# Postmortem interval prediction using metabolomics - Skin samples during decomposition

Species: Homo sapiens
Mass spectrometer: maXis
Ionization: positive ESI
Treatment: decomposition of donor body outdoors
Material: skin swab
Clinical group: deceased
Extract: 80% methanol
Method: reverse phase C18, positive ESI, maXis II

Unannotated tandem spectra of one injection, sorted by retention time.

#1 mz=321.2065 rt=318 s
strong (>30%): 123.001 158.109 159.125 185.096 199.110 207.022 209.123 233.186 261.095 262.074 265.200 279.121 319.165 319.190

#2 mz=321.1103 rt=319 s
strong (>30%): 321.108
medium (5-30%): 75.055 109.067 153.042 182.076 199.157 223.098 247.152 251.096 263.082 282.136 286.183 319.177 319.302

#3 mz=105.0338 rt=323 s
strong (>30%): 105.031
medium (5-30%): 105.250

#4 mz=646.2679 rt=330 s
strong (>30%): 149.063 315.125 337.106
medium (5-30%): 110.107 211.062 285.163 316.129 332.144 333.166 333.207 335.230 338.100 587.256 643.292

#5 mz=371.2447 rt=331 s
strong (>30%): 371.241
medium (5-30%): 125.097 127.112 171.090 189.115 227.055 227.130
weak (<5%): 97.101 105.038 109.083 187.119 319.102 369.253 369.282

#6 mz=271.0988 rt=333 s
strong (>30%): 105.035 149.059
medium (5-30%): 95.085 109.067 149.024 150.059 181.040 210.124 215.018 254.255

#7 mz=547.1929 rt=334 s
strong (>30%): 337.104
medium (5-30%): 233.078 338.118 545.284
weak (<5%): 227.129 245.132 320.213 339.110 339.233 355.218 365.119 371.203 545.158 545.367

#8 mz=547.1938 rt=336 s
strong (>30%): 337.107
medium (5-30%): 233.082 337.058 338.107 545.358
weak (<5%): 132.098 172.109 266.150 337.192 339.128 353.109 374.153 453.944 545.301

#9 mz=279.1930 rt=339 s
strong (>30%): 279.194
medium (5-30%): 81.062 119.087 121.088 152.154 163.154 164.100 169.127 179.145 183.111 191.129 245.114 251.238 261.220

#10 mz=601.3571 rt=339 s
strong (>30%): 277.216 291.180 337.108 365.134 413.258
medium (5-30%): 89.064 201.127 205.105 213.118 278.180 338.077 393.191 583.351 599.442

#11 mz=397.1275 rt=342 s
strong (>30%): 245.084 337.112 338.121 395.250 395.274 397.122
medium (5-30%): 197.011 240.020 246.042 273.223 292.201 346.085 357.129 395.167

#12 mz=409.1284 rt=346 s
strong (>30%): 409.125
medium (5-30%): 111.117 202.122 207.131 221.139 249.156 251.167 269.191 293.222 338.120 351.110 407.015 407.160 407.273

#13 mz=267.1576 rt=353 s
strong (>30%): 267.155
medium (5-30%): 97.061 98.104 125.079 134.053 169.112 183.114 185.153 213.054 231.221 231.837 241.201 249.152 250.118

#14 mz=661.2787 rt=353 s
strong (>30%): 337.105 347.158
medium (5-30%): 206.080 235.020 291.097 328.336 337.048 338.112 345.187 346.337 348.170 349.170 365.137
weak (<5%): 266.283

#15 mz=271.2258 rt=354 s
strong (>30%): 271.222
medium (5-30%): 105.035 147.111 153.120 190.165 207.217 208.217 211.096 211.135 225.224 233.046 235.193 236.205 253.194

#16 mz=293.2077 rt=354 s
strong (>30%): 293.204
medium (5-30%): 149.069 151.116 182.017 207.120 207.140 259.207 275.202 276.210 277.101 291.263
weak (<5%): 96.052 163.098 233.026

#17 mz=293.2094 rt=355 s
strong (>30%): 95.084 102.051 151.110 154.805 171.004 207.138 231.125 235.154 275.150
medium (5-30%): 190.940

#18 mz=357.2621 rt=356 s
strong (>30%): 163.074 355.284 357.258
medium (5-30%): 99.074 105.041 146.115 149.048 157.073 182.986 195.048 200.993 209.158 243.132 355.252

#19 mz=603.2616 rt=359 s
strong (>30%): 261.112 365.138
medium (5-30%): 259.098 262.099 263.108 337.111 366.149
weak (<5%): 149.055 189.117 260.063 261.040 365.053 601.319 603.260

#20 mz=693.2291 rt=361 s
strong (>30%): 337.105
medium (5-30%): 163.076 338.110 379.053 379.114
weak (<5%): 163.112 227.085 337.011 366.139 378.207 379.161 381.090 421.167 633.357

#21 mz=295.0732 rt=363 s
strong (>30%): 179.145 277.214 279.240 293.185 293.219
medium (5-30%): 105.039 107.050 107.083 121.016 127.109 151.123 197.102 273.109 293.158

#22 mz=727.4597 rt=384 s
strong (>30%): 727.465
medium (5-30%): 431.282 433.241
weak (<5%): 177.114 265.172 291.170 315.259 341.201 365.165 379.155 415.229 468.378 725.341 725.405

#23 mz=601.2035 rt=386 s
strong (>30%): 601.200
medium (5-30%): 261.112 365.138 381.101
weak (<5%): 133.087 149.062 209.116 221.157 233.072 262.120 382.090 397.237 451.237 598.386

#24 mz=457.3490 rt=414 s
strong (>30%): 455.355
medium (5-30%): 189.157 207.175 208.176 229.149 230.156 233.157 234.163 247.170 269.230 271.082 393.347 437.346 455.227

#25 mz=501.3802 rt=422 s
strong (>30%): 501.381
medium (5-30%): 109.102 115.075 150.141 175.116 231.059 261.091 453.343 499.364
weak (<5%): 191.110 251.136 259.047 462.307 467.382

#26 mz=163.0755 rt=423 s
strong (>30%): 105.037 163.079
medium (5-30%): 106.038

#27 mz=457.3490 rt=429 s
strong (>30%): 457.349
medium (5-30%): 219.217 245.224 325.289 455.326 455.353
weak (<5%): 95.089 109.103 137.131 192.179 259.211 315.126 326.286 410.409

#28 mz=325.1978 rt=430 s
strong (>30%): 325.194
medium (5-30%): 95.086 169.125 205.171
weak (<5%): 147.071 185.132 195.174 261.137 269.131 305.219 314.934

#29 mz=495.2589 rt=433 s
strong (>30%): 495.258
medium (5-30%): 327.067 383.125 439.190 463.255 493.326
weak (<5%): 95.047 97.097 133.093 185.130 267.134 275.153 340.240 469.386

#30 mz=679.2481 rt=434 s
strong (>30%): 337.104 365.135
medium (5-30%): 338.109 366.142 677.478
weak (<5%): 367.144

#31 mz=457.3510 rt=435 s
strong (>30%): 457.350
medium (5-30%): 127.146 179.063 197.010 201.131 203.149 215.019 225.128 243.175 271.090 274.188 395.342 441.439 455.338

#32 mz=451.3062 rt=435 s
strong (>30%): 451.303
medium (5-30%): 195.119 239.138 297.220 333.168 435.344 449.308
weak (<5%): 103.037 197.132 210.128 220.131 261.179 317.276 431.301

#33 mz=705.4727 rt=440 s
strong (>30%): 365.131 705.477
medium (5-30%): 366.137
weak (<5%): 179.111 190.112 233.077 261.125 266.255 279.110 364.238 477.255 478.260 495.270 703.494

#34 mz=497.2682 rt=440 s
strong (>30%): 393.195 495.251 497.262
medium (5-30%): 99.082 109.106 261.100 261.125 277.210 365.194 429.242 437.350 479.397 495.312 495.359

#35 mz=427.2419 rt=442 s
strong (>30%): 427.243
medium (5-30%): 127.110 137.055 213.170 218.166 228.124 231.123 265.241 301.144 310.141 313.250 328.277 411.296 425.336

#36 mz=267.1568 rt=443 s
strong (>30%): 191.110 249.136 249.208 251.166

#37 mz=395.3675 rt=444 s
strong (>30%): 95.088 107.085 111.119 145.082 159.119 165.054 199.144 207.220 213.159 248.246 289.290 378.299 393.218 393.298

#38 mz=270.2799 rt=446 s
strong (>30%): 270.276
medium (5-30%): 111.122 121.095 122.001 181.166 211.997 247.221 251.227 253.210
weak (<5%): 214.046

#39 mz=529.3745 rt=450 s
strong (>30%): 529.369
medium (5-30%): 159.106 184.062 211.130 218.097 233.125 248.097 283.124 295.115 297.202 321.247 375.324 526.402 527.320

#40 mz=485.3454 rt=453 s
strong (>30%): 485.346
medium (5-30%): 86.980 116.077 125.124 154.089 155.084 203.179 219.175 227.130 311.248 313.250 313.278 469.341 483.374

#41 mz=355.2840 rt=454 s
strong (>30%): 355.279
medium (5-30%): 99.077 131.091 140.150 183.153 209.127 219.197 239.189 301.286 313.247 321.273 331.899 332.311 332.950

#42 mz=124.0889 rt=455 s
strong (>30%): 124.088
medium (5-30%): 123.081

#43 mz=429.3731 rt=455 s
strong (>30%): 135.114 173.124 174.133 201.125 241.015 244.148 252.182 327.246 341.259 359.299 394.360 395.345 413.316 427.316

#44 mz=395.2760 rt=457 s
strong (>30%): 395.274
medium (5-30%): 108.097 116.977 143.081 159.120 189.005 207.120 234.081 322.242 352.212 361.313 367.181 377.297 393.253

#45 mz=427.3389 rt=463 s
strong (>30%): 427.343
medium (5-30%): 107.085 135.075 161.096 198.115 245.222 251.177 365.138 383.307 407.363 411.378 425.194 425.268 425.339

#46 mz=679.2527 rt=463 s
strong (>30%): 337.104 365.140
medium (5-30%): 338.109 366.118 366.144 367.148 677.445
weak (<5%): 95.085 197.073 337.045 339.098 345.054 635.407 677.339

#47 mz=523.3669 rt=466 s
strong (>30%): 521.331 521.359 523.364
medium (5-30%): 158.101 180.081 193.048 199.028 211.097 267.128 313.290 425.404 461.384 482.361 520.370

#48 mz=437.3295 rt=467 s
strong (>30%): 311.274 437.331
medium (5-30%): 175.110 189.156 205.123 207.116 214.143 259.153 271.240 312.277 353.328 419.342 435.247 435.299

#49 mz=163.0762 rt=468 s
strong (>30%): 105.033 163.079
medium (5-30%): 156.107

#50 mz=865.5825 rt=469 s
strong (>30%): 551.316 865.581
medium (5-30%): 85.027 365.151 381.357 477.268 483.326 485.261 523.319 551.220 552.251 552.315 863.502 863.600

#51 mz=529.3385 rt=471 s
strong (>30%): 251.058 269.064 325.134 381.182
medium (5-30%): 195.070 201.166 223.058 227.093 227.129 261.115 271.068 283.156 455.261 485.360

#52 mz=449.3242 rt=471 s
strong (>30%): 95.070 135.124 191.192 227.172 235.141 277.128 283.325 303.214 308.231 347.265 391.346 433.355 446.289 447.346

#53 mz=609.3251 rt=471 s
strong (>30%): 217.198 262.242 263.260 277.025 293.212 417.327 437.336 479.247 519.363 553.268 573.474 591.563 606.394 607.358

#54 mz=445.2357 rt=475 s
strong (>30%): 119.091 121.108 257.195 315.096 443.330 443.378
medium (5-30%): 143.102 173.092 221.207 297.236 297.291 333.107 389.167 425.410

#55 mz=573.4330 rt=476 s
strong (>30%): 573.428
medium (5-30%): 201.104 213.137 236.221 250.119 261.123 270.179 337.105 437.333 455.361 457.326 555.402 571.367 571.411

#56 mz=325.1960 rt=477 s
strong (>30%): 325.196
medium (5-30%): 97.034 112.125 161.093 177.085 209.229 219.212 251.029 269.115 273.141 323.135 323.188
weak (<5%): 239.070 241.210

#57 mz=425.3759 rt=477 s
strong (>30%): 109.099 121.101 123.110 133.099 175.146 187.153 233.192 241.194 261.223 285.262 289.252 316.268 407.367 423.261

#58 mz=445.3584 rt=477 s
strong (>30%): 183.094 241.161 245.161 287.191 333.115 409.351 425.341 425.384 427.172 427.359 429.353 429.375 443.303 443.340

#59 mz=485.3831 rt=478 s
strong (>30%): 485.378
medium (5-30%): 130.087 245.273 327.163 329.245 439.217 449.355 465.326
weak (<5%): 149.104 171.104 187.135 241.197 369.319 483.285

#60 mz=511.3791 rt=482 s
strong (>30%): 175.147 201.163 203.181 451.348 452.351 511.372
medium (5-30%): 177.167 187.146 191.169 243.210 247.167 263.188 293.213 391.321
